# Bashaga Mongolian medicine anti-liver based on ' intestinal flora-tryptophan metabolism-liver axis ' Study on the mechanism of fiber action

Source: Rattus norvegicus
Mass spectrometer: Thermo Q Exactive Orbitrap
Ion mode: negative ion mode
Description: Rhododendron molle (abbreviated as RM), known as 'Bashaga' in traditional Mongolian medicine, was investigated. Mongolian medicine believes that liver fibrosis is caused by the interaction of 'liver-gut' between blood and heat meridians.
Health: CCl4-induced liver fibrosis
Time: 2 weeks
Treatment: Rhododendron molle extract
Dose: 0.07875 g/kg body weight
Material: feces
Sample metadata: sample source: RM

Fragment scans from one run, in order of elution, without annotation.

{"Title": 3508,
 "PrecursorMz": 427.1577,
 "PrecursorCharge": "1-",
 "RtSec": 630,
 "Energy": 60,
 "peaks": {"61.9868": 0.064, "99.9244": 1.000, "100.9243": 0.071, "100.9316": 0.060, "115.9193": 0.256, "116.9270": 0.443, "160.9161": 0.031, "202.9461": 0.035, "259.1183": 0.033, "365.9444": 0.033}}

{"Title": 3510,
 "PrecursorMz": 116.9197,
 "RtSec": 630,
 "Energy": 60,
 "peaks": {"99.9243": 1.000, "100.9244": 0.144}}

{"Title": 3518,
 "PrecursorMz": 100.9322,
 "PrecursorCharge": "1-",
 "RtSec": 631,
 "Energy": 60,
 "peaks": {"99.9243": 1.000, "100.9245": 0.091, "100.9321": 0.074, "100.9595": 0.009}}

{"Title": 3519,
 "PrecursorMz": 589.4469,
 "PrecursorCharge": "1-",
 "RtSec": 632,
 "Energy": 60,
 "peaks": {"52.9842": 0.715, "58.0724": 0.664, "63.0651": 0.859, "95.1027": 0.721, "99.9240": 1.000, "103.9747": 0.715, "110.8826": 0.735, "116.0564": 0.680, "296.8669": 0.758, "351.1805": 0.898, "399.3564": 0.811, "447.2011": 0.807}}

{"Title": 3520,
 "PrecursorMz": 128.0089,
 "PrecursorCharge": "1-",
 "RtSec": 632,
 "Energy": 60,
 "peaks": {"64.3803": 0.426, "80.3720": 0.377, "88.4067": 0.549, "91.0039": 0.509, "92.3422": 1.000, "99.9238": 0.757, "105.2900": 0.545, "110.7313": 0.496}}

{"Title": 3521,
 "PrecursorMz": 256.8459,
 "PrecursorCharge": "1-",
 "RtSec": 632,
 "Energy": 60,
 "peaks": {"99.9243": 1.000, "100.9243": 0.062, "116.9273": 0.746, "233.9057": 0.052}}

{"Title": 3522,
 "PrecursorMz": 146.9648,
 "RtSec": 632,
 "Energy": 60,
 "peaks": {"61.9869": 1.000}}

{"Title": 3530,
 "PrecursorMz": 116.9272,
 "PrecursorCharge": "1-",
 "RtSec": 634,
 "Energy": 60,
 "peaks": {"99.9244": 1.000, "100.9245": 0.150, "116.9271": 0.118}}

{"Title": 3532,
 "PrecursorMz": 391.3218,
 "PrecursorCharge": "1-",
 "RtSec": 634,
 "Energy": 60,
 "peaks": {"81.0330": 0.926, "122.0360": 1.000, "135.0437": 0.323, "143.9743": 0.298, "278.0584": 0.262, "391.3232": 0.449}}

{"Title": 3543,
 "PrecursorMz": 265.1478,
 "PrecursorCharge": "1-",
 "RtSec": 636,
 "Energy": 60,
 "peaks": {"61.9868": 0.090, "79.9557": 0.196, "95.9507": 0.035, "96.9587": 1.000}}

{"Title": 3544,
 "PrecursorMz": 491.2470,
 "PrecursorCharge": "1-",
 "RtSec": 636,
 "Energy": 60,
 "peaks": {"79.9558": 0.066, "99.9244": 1.000, "100.9245": 0.060, "109.0279": 0.058, "115.9198": 0.135, "116.9270": 0.033, "123.0074": 0.040, "137.0228": 0.065}}

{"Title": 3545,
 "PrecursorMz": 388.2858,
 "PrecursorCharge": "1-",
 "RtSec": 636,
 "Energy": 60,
 "peaks": {"92.3439": 1.000, "136.6941": 0.354, "146.5748": 0.400, "175.5150": 0.340, "180.4529": 0.392, "227.2067": 0.374, "279.6861": 0.443, "288.6405": 0.412}}

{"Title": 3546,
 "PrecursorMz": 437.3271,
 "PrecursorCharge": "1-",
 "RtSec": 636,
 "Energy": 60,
 "peaks": {"59.9617": 0.372, "99.9242": 0.911, "116.9274": 1.000, "210.7614": 0.402, "334.3545": 0.460}}

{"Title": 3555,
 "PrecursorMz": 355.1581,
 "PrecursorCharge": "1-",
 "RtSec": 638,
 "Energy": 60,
 "peaks": {"99.9245": 1.000, "99.9728": 0.058, "100.9244": 0.300, "115.9195": 0.086, "116.9272": 0.986, "117.9270": 0.100, "260.0730": 0.068}}

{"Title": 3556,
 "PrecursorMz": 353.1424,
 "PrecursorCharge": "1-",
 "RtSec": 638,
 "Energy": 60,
 "peaks": {"88.0387": 0.044, "99.9244": 0.944, "100.9321": 0.077, "115.9194": 0.184, "116.9272": 1.000}}

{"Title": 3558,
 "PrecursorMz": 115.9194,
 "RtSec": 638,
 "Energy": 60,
 "peaks": {"99.9244": 1.000, "100.9245": 0.052, "115.9193": 0.146}}

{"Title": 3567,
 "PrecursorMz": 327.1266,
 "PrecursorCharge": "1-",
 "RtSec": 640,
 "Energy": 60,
 "peaks": {"61.9867": 0.076, "99.9243": 0.907, "115.9199": 0.107, "116.9273": 1.000, "187.1730": 0.064, "198.0881": 0.070, "288.0244": 0.068}}

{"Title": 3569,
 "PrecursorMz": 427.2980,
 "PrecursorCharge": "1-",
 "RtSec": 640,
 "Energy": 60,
 "peaks": {"61.9871": 0.101, "99.9242": 1.000, "115.9194": 0.398, "116.9272": 0.478, "305.0650": 0.129, "392.8810": 0.105}}

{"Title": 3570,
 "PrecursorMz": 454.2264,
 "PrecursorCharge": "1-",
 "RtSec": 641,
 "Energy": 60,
 "peaks": {"56.0073": 0.232, "61.9869": 0.429, "99.9244": 1.000, "100.9321": 0.331, "115.9193": 0.970, "144.9778": 0.240, "221.8133": 0.251}}

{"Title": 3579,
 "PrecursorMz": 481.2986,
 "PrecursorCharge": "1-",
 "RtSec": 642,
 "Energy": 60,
 "peaks": {"51.9581": 0.097, "57.0531": 0.102, "89.9035": 0.126, "96.9591": 0.226, "99.9244": 0.816, "115.9189": 0.195, "116.9270": 1.000, "271.0596": 0.145}}

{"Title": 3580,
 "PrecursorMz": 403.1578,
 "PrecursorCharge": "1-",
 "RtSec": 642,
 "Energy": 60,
 "peaks": {"99.9243": 1.000, "100.9249": 0.045, "115.9193": 0.114, "116.9271": 0.480, "184.2359": 0.031, "297.7617": 0.037}}

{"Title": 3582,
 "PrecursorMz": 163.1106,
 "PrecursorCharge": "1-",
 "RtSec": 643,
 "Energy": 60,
 "peaks": {"54.2740": 0.190, "61.9867": 1.000, "67.6487": 0.188, "82.1861": 0.212, "86.8273": 0.220, "106.5146": 0.275, "116.9190": 0.301, "147.8424": 0.210}}

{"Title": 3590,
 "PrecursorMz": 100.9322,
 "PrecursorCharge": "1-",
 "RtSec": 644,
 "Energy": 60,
 "peaks": {"99.9244": 1.000, "100.9245": 0.083, "100.9321": 0.081, "100.9594": 0.011}}

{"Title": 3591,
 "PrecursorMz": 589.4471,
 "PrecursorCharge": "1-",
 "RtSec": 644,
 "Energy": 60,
 "peaks": {"66.0452": 0.931, "83.0762": 0.872, "103.8512": 0.817, "111.0435": 1.000, "532.8879": 0.982}}

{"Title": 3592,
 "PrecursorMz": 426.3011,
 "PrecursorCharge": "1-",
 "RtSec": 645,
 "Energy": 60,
 "peaks": {"57.9989": 0.541, "88.0774": 0.618, "99.9243": 1.000, "109.9062": 0.740, "116.9272": 0.857, "139.1039": 0.673, "267.9704": 0.736, "380.3551": 0.858}}

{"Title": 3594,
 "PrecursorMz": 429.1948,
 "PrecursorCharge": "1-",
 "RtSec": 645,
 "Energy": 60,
 "peaks": {"61.9871": 0.122, "99.9245": 1.000, "100.9320": 0.133, "114.1365": 0.123, "115.9194": 0.540, "116.9271": 0.625, "281.1667": 0.137, "301.0432": 0.144, "378.3346": 0.149}}

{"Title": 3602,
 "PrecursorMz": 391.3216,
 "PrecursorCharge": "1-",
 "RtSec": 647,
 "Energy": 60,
 "peaks": {"51.6198": 0.277, "54.3427": 0.339, "70.2896": 0.325, "83.3014": 0.303, "92.3396": 0.504, "92.3446": 1.000, "96.9582": 0.810, "120.2395": 0.325, "244.6400": 0.327}}

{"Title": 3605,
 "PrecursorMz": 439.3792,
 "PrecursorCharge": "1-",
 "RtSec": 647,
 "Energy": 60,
 "peaks": {"61.9869": 0.412, "78.9576": 0.730, "87.0434": 1.000, "90.8596": 0.293, "99.9243": 0.571, "116.9275": 0.401, "191.0919": 0.305, "196.7942": 0.347, "253.1927": 0.336, "291.1969": 0.329, "369.1404": 0.345, "388.8472": 0.382, "422.0612": 0.392}}

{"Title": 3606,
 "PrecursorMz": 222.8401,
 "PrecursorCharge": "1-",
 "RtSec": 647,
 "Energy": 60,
 "peaks": {"52.4749": 0.072, "54.3114": 0.076, "54.5583": 0.077, "58.3498": 0.070, "77.9877": 0.078, "94.7530": 0.089, "99.9243": 1.000, "100.9244": 0.123, "106.5870": 0.090}}

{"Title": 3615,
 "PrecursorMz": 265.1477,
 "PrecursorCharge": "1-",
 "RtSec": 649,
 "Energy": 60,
 "peaks": {"61.9869": 0.068, "79.9559": 0.231, "96.9586": 1.000}}

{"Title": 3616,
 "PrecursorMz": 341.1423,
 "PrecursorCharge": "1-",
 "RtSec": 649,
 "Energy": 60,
 "peaks": {"99.9243": 0.921, "100.9252": 0.050, "100.9313": 0.052, "115.9195": 0.157, "116.9272": 1.000, "117.9273": 0.072}}

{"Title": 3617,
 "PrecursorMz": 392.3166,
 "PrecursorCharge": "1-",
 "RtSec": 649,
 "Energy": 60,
 "peaks": {"50.9936": 0.375, "130.0855": 1.000, "227.1368": 0.489, "325.7877": 0.562}}

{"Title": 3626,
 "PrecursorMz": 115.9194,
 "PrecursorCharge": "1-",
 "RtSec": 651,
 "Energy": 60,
 "peaks": {"99.9243": 1.000, "100.9244": 0.071, "115.9193": 0.096}}

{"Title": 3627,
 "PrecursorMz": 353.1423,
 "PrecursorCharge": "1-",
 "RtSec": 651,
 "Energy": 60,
 "peaks": {"96.9587": 0.052, "99.9244": 1.000, "100.9247": 0.039, "106.9844": 0.035, "115.9193": 0.146, "116.9271": 0.926, "117.9274": 0.039}}

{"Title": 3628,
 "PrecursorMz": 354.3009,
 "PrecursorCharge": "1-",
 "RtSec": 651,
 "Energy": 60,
 "peaks": {"99.9245": 1.000, "100.9245": 0.252, "115.9191": 0.170, "116.9272": 0.789, "117.9270": 0.218, "130.0862": 0.176, "148.0220": 0.044}}

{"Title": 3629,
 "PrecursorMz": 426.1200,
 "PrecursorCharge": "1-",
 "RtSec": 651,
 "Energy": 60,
 "peaks": {"61.9868": 0.044, "73.9702": 0.041, "96.9586": 0.062, "99.9243": 0.905, "100.9245": 0.038, "100.9318": 0.045, "115.9196": 0.254, "116.0564": 0.031, "116.9272": 1.000, "138.0160": 0.033}}

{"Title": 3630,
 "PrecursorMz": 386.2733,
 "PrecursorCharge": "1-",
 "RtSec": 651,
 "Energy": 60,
 "peaks": {"99.9243": 1.000, "115.9190": 0.584, "274.1227": 0.688, "332.7545": 0.657}}

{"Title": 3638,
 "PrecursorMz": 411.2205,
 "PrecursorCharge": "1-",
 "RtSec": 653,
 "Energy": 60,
 "peaks": {"59.9599": 0.033, "61.9867": 0.033, "73.0341": 0.030, "99.9243": 0.872, "115.9193": 0.162, "116.9272": 1.000, "117.8842": 0.036}}

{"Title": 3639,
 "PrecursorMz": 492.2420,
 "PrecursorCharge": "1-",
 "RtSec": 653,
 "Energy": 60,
 "peaks": {"50.5487": 0.199, "53.7582": 0.207, "68.1628": 0.250, "73.8552": 0.271, "79.9558": 0.578, "92.3397": 0.332, "92.3446": 0.434, "99.9242": 1.000, "115.9192": 0.493, "218.4094": 0.293}}

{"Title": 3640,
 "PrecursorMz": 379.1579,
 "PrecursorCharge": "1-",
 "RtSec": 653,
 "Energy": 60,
 "peaks": {"99.9243": 1.000, "100.9244": 0.032, "100.9323": 0.030, "115.9193": 0.216, "116.9272": 0.907, "117.9277": 0.052}}

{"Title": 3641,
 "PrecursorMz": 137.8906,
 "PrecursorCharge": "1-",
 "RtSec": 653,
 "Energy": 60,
 "peaks": {"93.0330": 0.395, "94.0366": 0.078, "99.9243": 1.000, "100.9243": 0.354, "101.9226": 0.246, "106.1176": 0.040, "137.8905": 0.088}}

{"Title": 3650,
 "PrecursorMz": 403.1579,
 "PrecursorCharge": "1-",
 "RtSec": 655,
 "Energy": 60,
 "peaks": {"99.9244": 1.000, "100.9244": 0.053, "115.9200": 0.160, "116.9274": 0.694, "117.9282": 0.062, "117.9372": 0.046, "197.7970": 0.054, "299.7815": 0.054}}

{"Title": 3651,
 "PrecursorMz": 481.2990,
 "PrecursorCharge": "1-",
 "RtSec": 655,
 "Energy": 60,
 "peaks": {"74.0554": 0.053, "96.9584": 0.076, "99.9243": 0.944, "100.9243": 0.069, "100.9318": 0.071, "115.9193": 0.236, "116.9272": 1.000, "212.8541": 0.058, "272.7852": 0.060}}

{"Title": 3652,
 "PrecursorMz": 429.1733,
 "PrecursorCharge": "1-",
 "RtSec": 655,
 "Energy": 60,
 "peaks": {"99.9243": 1.000, "100.9244": 0.065, "115.9196": 0.138, "116.9272": 0.546}}

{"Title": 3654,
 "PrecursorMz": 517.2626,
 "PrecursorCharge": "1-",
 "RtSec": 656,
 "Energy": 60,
 "peaks": {"51.9467": 0.117, "61.9869": 0.119, "65.9618": 0.117, "77.0134": 0.103, "99.9243": 1.000, "100.9325": 0.150, "116.9267": 0.217, "168.0875": 0.116}}

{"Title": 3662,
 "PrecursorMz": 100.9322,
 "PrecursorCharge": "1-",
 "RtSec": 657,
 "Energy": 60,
 "peaks": {"83.9294": 0.056, "100.9322": 1.000}}

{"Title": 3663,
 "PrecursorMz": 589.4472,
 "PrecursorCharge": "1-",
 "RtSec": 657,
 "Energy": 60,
 "peaks": {"61.9871": 1.000, "85.9500": 0.689, "95.8830": 0.757, "118.0671": 0.761, "155.9416": 0.807, "234.7359": 0.775}}

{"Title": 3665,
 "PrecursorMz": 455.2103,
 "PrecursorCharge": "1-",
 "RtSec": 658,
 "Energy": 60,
 "peaks": {"71.0124": 0.049, "99.9243": 1.000, "100.9247": 0.034, "100.9321": 0.161, "115.9195": 0.597, "116.9272": 0.382, "263.8386": 0.042, "341.4190": 0.038, "397.8145": 0.052, "420.6689": 0.045}}

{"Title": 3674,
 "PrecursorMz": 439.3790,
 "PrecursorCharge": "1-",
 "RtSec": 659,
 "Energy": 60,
 "peaks": {"61.9869": 0.308, "87.0436": 1.000, "90.1036": 0.162, "99.9244": 0.682, "116.9271": 0.409, "258.8962": 0.175, "319.2324": 0.195, "374.0772": 0.209, "395.9242": 0.174, "410.6845": 0.175}}

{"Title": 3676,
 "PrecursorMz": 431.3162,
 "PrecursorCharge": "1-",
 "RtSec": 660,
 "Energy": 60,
 "peaks": {"53.9613": 0.080, "99.9244": 0.220, "107.0490": 1.000, "122.0360": 0.263, "135.0440": 0.943, "136.8920": 0.110, "155.8947": 0.119, "177.9017": 0.147, "321.2605": 0.126}}

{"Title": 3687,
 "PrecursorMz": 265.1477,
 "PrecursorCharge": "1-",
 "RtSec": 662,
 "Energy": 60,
 "peaks": {"61.9868": 0.085, "79.9559": 0.174, "95.9508": 0.056, "96.9587": 1.000}}

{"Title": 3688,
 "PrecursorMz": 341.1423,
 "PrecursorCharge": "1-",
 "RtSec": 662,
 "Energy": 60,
 "peaks": {"99.9243": 0.880, "100.9254": 0.049, "100.9322": 0.045, "115.9194": 0.149, "116.9272": 1.000, "117.9272": 0.072}}

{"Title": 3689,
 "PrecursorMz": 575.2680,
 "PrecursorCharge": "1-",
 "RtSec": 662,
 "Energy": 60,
 "peaks": {"57.0005": 0.040, "61.9868": 0.088, "99.9244": 1.000, "115.9196": 0.336, "116.9271": 0.194, "220.0469": 0.041, "277.9669": 0.048, "341.2039": 0.048, "521.4087": 0.049}}

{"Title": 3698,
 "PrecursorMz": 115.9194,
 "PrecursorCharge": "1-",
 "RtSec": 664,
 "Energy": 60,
 "peaks": {"99.9244": 1.000, "100.9244": 0.061, "115.9194": 0.103}}

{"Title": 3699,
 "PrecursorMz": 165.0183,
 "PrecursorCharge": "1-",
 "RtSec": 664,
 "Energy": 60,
 "peaks": {"55.4089": 0.210, "60.4633": 0.230, "75.5396": 0.231, "92.3430": 1.000, "95.0070": 0.235, "157.6861": 0.255}}

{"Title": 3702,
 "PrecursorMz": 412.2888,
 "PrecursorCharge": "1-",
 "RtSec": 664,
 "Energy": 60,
 "peaks": {"55.9026": 0.461, "56.0286": 0.389, "99.9246": 1.000, "108.1379": 0.470, "116.9273": 0.934, "215.8491": 0.590}}

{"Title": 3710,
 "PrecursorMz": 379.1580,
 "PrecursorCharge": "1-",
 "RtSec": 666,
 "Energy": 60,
 "peaks": {"99.9244": 1.000, "100.9257": 0.064, "100.9320": 0.061, "115.9194": 0.156, "116.9272": 0.859, "117.9270": 0.054}}

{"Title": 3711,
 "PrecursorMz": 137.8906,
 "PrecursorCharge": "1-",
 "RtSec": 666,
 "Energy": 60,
 "peaks": {"66.0378": 0.037, "69.9683": 0.033, "93.0332": 0.290, "99.9244": 1.000, "100.9247": 0.420, "101.9227": 0.141, "137.8906": 0.164}}

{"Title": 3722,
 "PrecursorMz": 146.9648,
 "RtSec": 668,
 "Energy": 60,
 "peaks": {"61.9869": 1.000}}

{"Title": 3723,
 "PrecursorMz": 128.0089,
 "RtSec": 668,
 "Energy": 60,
 "peaks": {"60.1815": 0.225, "92.3448": 0.314, "99.9244": 1.000, "100.2083": 0.241}}
